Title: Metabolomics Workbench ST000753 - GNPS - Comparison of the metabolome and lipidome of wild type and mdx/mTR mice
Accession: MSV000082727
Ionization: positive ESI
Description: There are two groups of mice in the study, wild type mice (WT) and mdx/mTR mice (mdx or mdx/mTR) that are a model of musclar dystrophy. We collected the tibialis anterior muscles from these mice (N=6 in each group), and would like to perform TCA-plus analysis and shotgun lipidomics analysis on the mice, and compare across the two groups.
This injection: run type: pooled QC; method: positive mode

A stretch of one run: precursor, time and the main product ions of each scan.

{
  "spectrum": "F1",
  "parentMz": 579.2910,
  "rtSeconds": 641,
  "mass": [301.1408, 579.2936],
  "abundance": [999, 184]
}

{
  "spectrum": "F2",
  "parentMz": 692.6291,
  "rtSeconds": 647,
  "mass": [135.1136, 161.1306, 203.1850, 215.1759, 301.1410, 302.1466, 369.3500, 413.2682, 414.2695, 577.5027, 639.6716, 657.7134, 675.6806, 675.7031, 692.6332],
  "abundance": [22, 37, 22, 25, 205, 161, 999, 546, 779, 57, 32, 27, 32, 62, 250]
}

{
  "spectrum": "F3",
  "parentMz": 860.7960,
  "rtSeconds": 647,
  "mass": [537.5226, 561.4772, 561.5189, 561.5472, 563.5378, 563.6017, 565.5578, 573.4741, 575.5012, 577.5216, 579.5618, 587.4909, 587.5407, 589.5046, 589.5264, 589.5614, 601.4935, 601.5258, 602.5134, 603.5361, 825.8213, 825.8679, 842.8296, 843.6215, 843.7501, 843.7864, 843.8368, 860.7880],
  "abundance": [29, 13, 71, 23, 227, 13, 58, 22, 61, 149, 22, 31, 154, 23, 10, 25, 8, 17, 11, 189, 10, 16, 20, 13, 39, 42, 49, 999]
}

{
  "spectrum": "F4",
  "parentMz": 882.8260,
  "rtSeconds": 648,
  "mass": [551.5033, 552.5112, 553.5071, 555.5188, 577.5147, 578.5187, 578.5413, 579.5273, 580.5302, 581.5420, 582.5455, 583.5491, 599.4996, 600.4906, 605.5502, 606.5350, 606.5600, 607.5573, 608.5638, 609.5669, 865.7894, 865.8179, 882.8252],
  "abundance": [16, 45, 32, 6, 45, 21, 6, 122, 123, 81, 80, 40, 6, 14, 45, 20, 10, 75, 110, 95, 9, 7, 999]
}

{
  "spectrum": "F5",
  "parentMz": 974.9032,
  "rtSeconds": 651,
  "mass": [88.1125, 579.5340, 580.5383, 603.5334, 871.7411, 872.7805, 873.7779, 939.9645, 956.9211, 957.9596, 974.9018],
  "abundance": [68, 33, 37, 29, 12, 101, 495, 18, 11, 31, 999]
}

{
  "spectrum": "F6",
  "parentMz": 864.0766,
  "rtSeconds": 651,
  "mass": [563.5402, 564.5442, 565.5445, 566.5370, 566.5611, 576.4890, 577.5203, 578.5203, 578.5722, 580.5271, 580.5407, 589.5534, 590.5577, 592.5776, 603.5283, 604.5352, 605.5411, 606.5319, 618.5918, 828.8395, 846.7432, 846.8018, 846.8449],
  "abundance": [346, 775, 30, 81, 43, 30, 135, 215, 28, 25, 20, 490, 999, 33, 21, 49, 50, 44, 26, 24, 55, 222, 67]
}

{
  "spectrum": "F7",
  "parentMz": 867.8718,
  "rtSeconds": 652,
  "mass": [253.2521, 254.2558, 578.6893, 579.5317, 580.5355, 581.5302, 581.9229, 582.1174, 582.3043, 582.4802, 865.0506],
  "abundance": [47, 27, 34, 836, 999, 25, 40, 75, 25, 41, 47]
}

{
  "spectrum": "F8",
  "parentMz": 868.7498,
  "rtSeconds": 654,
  "mass": [579.5347, 580.5379, 581.5410],
  "abundance": [322, 921, 999]
}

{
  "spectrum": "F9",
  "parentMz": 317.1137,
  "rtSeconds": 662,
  "mass": [88.1100, 88.1161, 102.0900, 102.1274, 112.9833, 123.0784, 131.0014, 187.1259, 244.1980, 248.9608, 256.9628, 257.0607, 257.0992, 257.2712, 257.9689, 259.1309, 264.1604, 282.1774, 282.2503, 300.1917, 300.2687, 317.1165],
  "abundance": [12, 26, 5, 52, 6, 12, 12, 11, 8, 8, 99, 17, 17, 21, 17, 8, 8, 13, 115, 9, 14, 999]
}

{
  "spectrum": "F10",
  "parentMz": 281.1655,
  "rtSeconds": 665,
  "mass": [121.0286, 122.0308, 123.0327, 149.0216, 150.0254, 151.0276, 205.0873, 206.0884, 207.0891, 281.1627],
  "abundance": [25, 31, 39, 650, 800, 999, 43, 96, 248, 285]
}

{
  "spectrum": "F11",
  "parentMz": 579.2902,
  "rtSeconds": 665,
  "mass": [301.1406, 579.2922],
  "abundance": [999, 193]
}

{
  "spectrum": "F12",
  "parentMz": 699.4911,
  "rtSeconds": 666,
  "mass": [120.9679, 369.3407, 369.3613, 370.3539, 429.2464, 579.5405, 601.5156, 601.5655, 697.2523, 699.4969],
  "abundance": [6, 14, 26, 13, 7, 187, 174, 9, 12, 999]
}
